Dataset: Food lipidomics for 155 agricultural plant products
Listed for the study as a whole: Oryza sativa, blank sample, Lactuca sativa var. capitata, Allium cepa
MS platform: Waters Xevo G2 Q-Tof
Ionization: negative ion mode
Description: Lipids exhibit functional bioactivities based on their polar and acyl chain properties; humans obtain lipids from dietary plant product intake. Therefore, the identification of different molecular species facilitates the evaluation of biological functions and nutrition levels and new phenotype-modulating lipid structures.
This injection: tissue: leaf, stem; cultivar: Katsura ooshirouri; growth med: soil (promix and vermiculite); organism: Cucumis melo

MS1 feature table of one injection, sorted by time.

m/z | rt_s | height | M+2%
121.0401 | 831 | 2.7e2 | -
199.8043 | 832 | 3.1e2 | -
100.9329 | 832 | 2.8e2 | -
189.8596 | 832 | 2.6e2 | -
132.8678 | 832 | 4.1e2 | -
125.8695 | 832 | 2.9e2 | -
106.0399 | 832 | 2.0e2 | -
197.8054 | 832 | 3.9e2 | -
160.8396 | 832 | 2.6e2 | -
127.8654 | 833 | 2.2e2 | -
146.9642 | 833 | 4.4e2 | -
134.8649 | 833 | 4.4e2 | -
210.9477 | 833 | 3.6e2 | -
430.6235 | 833 | 2.1e2 | -
297.8725 | 833 | 2.3e2 | -
134.0337 | 834 | 3.7e2 | -
162.8394 | 834 | 2.8e2 | -
134.8629 | 834 | 3.5e2 | -
210.9502 | 834 | 3.3e2 | -
164.8343 | 835 | 3.6e2 | -
107.0245 | 835 | 2.7e2 | -
174.9577 | 835 | 2.3e2 | -
137.0088 | 835 | 2.9e2 | -
178.9756 | 836 | 2.8e2 | -
121.0375 | 836 | 2.2e2 | -
160.8441 | 836 | 3.4e2 | -
197.8063 | 836 | 6.0e2 | -
257.8189 | 837 | 5.2e2 | -
162.8389 | 837 | 3.2e2 | -
178.9782 | 837 | 3.6e2 | -
341.0497 | 837 | 2.2e2 | -
261.8916 | 837 | 2.1e2 | -
189.8606 | 837 | 2.6e2 | -
255.8196 | 838 | 3.4e2 | -
221.8407 | 838 | 3.7e2 | -
210.9499 | 838 | 4.4e2 | -
219.8454 | 838 | 6.7e2 | -
160.8430 | 838 | 2.3e2 | -
299.0033 | 838 | 2.2e2 | -
162.8414 | 839 | 3.4e2 | -
261.8888 | 839 | 2.6e2 | -
142.8791 | 839 | 2.8e2 | -
320.7164 | 839 | 4.4e2 | -
134.0357 | 839 | 2.8e2 | -
221.8447 | 840 | 5.7e2 | -
187.8609 | 840 | 4.3e2 | -
257.8198 | 840 | 3.1e2 | -
178.9751 | 840 | 3.5e2 | -
263.8892 | 841 | 2.2e2 | -
160.8393 | 841 | 3.9e2 | -
180.9209 | 841 | 2.7e2 | -
130.0392 | 841 | 2.7e2 | -
158.9735 | 841 | 2.2e2 | -
148.0470 | 842 | 2.0e2 | -
182.9206 | 842 | 3.8e2 | -
100.9336 | 842 | 2.2e2 | -
136.8602 | 842 | 2.0e2 | -
341.0414 | 842 | 2.3e2 | -
187.8598 | 843 | 4.2e2 | -
107.0225 | 843 | 2.4e2 | -
134.0349 | 843 | 2.6e2 | -
162.8364 | 843 | 2.4e2 | -
322.7171 | 843 | 3.5e2 | -
112.9982 | 843 | 2.2e2 | -
189.8594 | 844 | 2.6e2 | -
210.9525 | 844 | 2.5e2 | -
243.8968 | 844 | 3.2e2 | -
178.9785 | 844 | 3.3e2 | -
255.8278 | 845 | 4.9e2 | -
144.8808 | 845 | 4.4e2 | -
210.9489 | 845 | 4.1e2 | -
160.8442 | 845 | 2.7e2 | -
223.8409 | 845 | 2.2e2 | -
125.8714 | 845 | 2.0e2 | -
168.8874 | 845 | 3.4e2 | -
195.8121 | 846 | 5.5e2 | -
221.8434 | 846 | 4.6e2 | -
257.8157 | 846 | 2.8e2 | -
141.8702 | 846 | 2.6e2 | -
121.0408 | 846 | 2.4e2 | -
106.0425 | 846 | 2.2e2 | -
174.9586 | 846 | 2.1e2 | -
339.9156 | 846 | 2.0e2 | -
100.9347 | 847 | 2.1e2 | -
158.9729 | 847 | 1.9e2 | -
134.0350 | 847 | 2.4e2 | -
182.9183 | 847 | 2.2e2 | -
255.8214 | 847 | 3.6e2 | -
210.9536 | 847 | 2.9e2 | -
320.7192 | 847 | 4.4e2 | -
199.8067 | 847 | 3.3e2 | -
219.8484 | 848 | 4.7e2 | -
158.9781 | 848 | 2.5e2 | -
297.8672 | 848 | 2.0e2 | -
134.8635 | 848 | 4.2e2 | -
132.8706 | 848 | 2.3e2 | -
261.8912 | 849 | 2.7e2 | -
180.9234 | 849 | 2.5e2 | -
132.8659 | 849 | 2.8e2 | -
162.8404 | 849 | 2.5e2 | -
189.8633 | 849 | 1.9e2 | -
221.8433 | 850 | 6.3e2 | -
257.8165 | 850 | 2.1e2 | -
143.8657 | 850 | 2.3e2 | -
263.8856 | 850 | 2.4e2 | -
107.0262 | 850 | 2.4e2 | -
195.8086 | 851 | 4.6e2 | -
178.9788 | 851 | 1.9e2 | -
182.9199 | 851 | 2.0e2 | -
261.8901 | 852 | 4.5e2 | -
195.8120 | 852 | 7.2e2 | -
160.8423 | 852 | 3.3e2 | -
256.9568 | 852 | 2.0e2 | -
146.9642 | 852 | 2.5e2 | -
148.0510 | 852 | 2.5e2 | -
134.8678 | 853 | 2.0e2 | -
189.8581 | 853 | 2.0e2 | -
141.8694 | 853 | 1.9e2 | -
199.8043 | 854 | 4.0e2 | -
197.8111 | 854 | 6.3e2 | -
180.9225 | 854 | 4.0e2 | -
320.7182 | 854 | 3.5e2 | -
187.8615 | 854 | 3.0e2 | -
125.8733 | 854 | 2.4e2 | -
341.0540 | 854 | 2.2e2 | -
255.8208 | 854 | 2.6e2 | -
134.0365 | 855 | 2.1e2 | -
137.0084 | 855 | 2.5e2 | -
257.8193 | 855 | 5.0e2 | -
243.8982 | 855 | 2.8e2 | -
160.8425 | 855 | 2.6e2 | -
132.8663 | 855 | 3.3e2 | -
136.8656 | 855 | 3.0e2 | -
255.8270 | 856 | 3.4e2 | -
100.9337 | 856 | 3.0e2 | -
178.9764 | 856 | 2.5e2 | -
305.9430 | 856 | 1.9e2 | -
180.8431 | 856 | 5.1e2 | -
106.0418 | 856 | 1.9e2 | -
243.9054 | 857 | 2.2e2 | -
168.8884 | 857 | 2.3e2 | -
187.8614 | 857 | 4.9e2 | -
144.8812 | 858 | 3.7e2 | -
160.8412 | 858 | 2.3e2 | -
220.8461 | 858 | 2.0e2 | -
162.8387 | 858 | 4.6e2 | -
197.8055 | 858 | 5.6e2 | -
232.7680 | 858 | 2.7e2 | -
297.8719 | 858 | 2.0e2 | -
132.8684 | 859 | 3.4e2 | -
142.8817 | 859 | 2.4e2 | -
221.8431 | 859 | 4.7e2 | -
320.7169 | 859 | 3.1e2 | -
121.0397 | 859 | 2.4e2 | -
257.8237 | 859 | 3.9e2 | -
243.9003 | 859 | 3.7e2 | -
134.0358 | 859 | 2.3e2 | -
189.8580 | 859 | 2.0e2 | -
134.8643 | 860 | 3.3e2 | -
180.9234 | 860 | 2.2e2 | -
195.9045 | 860 | 2.3e2 | -
182.8356 | 861 | 2.0e2 | -
261.8938 | 861 | 4.9e2 | -
206.9734 | 861 | 3.1e2 | -
138.0148 | 861 | 1.9e2 | -
210.9510 | 862 | 4.1e2 | -
320.7204 | 862 | 2.9e2 | -
146.9621 | 862 | 2.0e2 | -
195.8120 | 862 | 5.8e2 | -
178.9796 | 862 | 2.1e2 | -
157.0496 | 862 | 4.0e2 | -
100.9363 | 863 | 2.2e2 | -
219.8494 | 863 | 5.5e2 | -
144.8827 | 863 | 4.0e2 | -
206.9753 | 863 | 2.4e2 | -
178.9751 | 864 | 3.6e2 | -
245.8917 | 864 | 2.4e2 | -
179.8406 | 864 | 3.4e2 | -
255.8205 | 864 | 3.4e2 | -
341.0501 | 864 | 2.6e2 | -
199.8071 | 865 | 3.4e2 | -
106.0356 | 865 | 2.0e2 | -
320.7123 | 865 | 3.5e2 | -
100.9338 | 865 | 2.5e2 | -
221.8429 | 865 | 5.4e2 | -
195.8124 | 865 | 4.9e2 | -
322.7186 | 865 | 3.3e2 | -
162.8377 | 866 | 3.7e2 | -
137.0063 | 866 | 3.1e2 | -
162.8422 | 867 | 4.3e2 | -
160.8458 | 867 | 3.7e2 | -
130.0415 | 867 | 3.0e2 | -
221.8459 | 868 | 5.4e2 | -
141.8658 | 868 | 2.0e2 | -
180.8418 | 868 | 6.8e2 | -
187.8664 | 868 | 3.3e2 | -
341.9103 | 868 | 2.0e2 | -
320.7124 | 869 | 4.4e2 | -
141.8706 | 869 | 4.0e2 | -
106.0404 | 869 | 2.7e2 | -
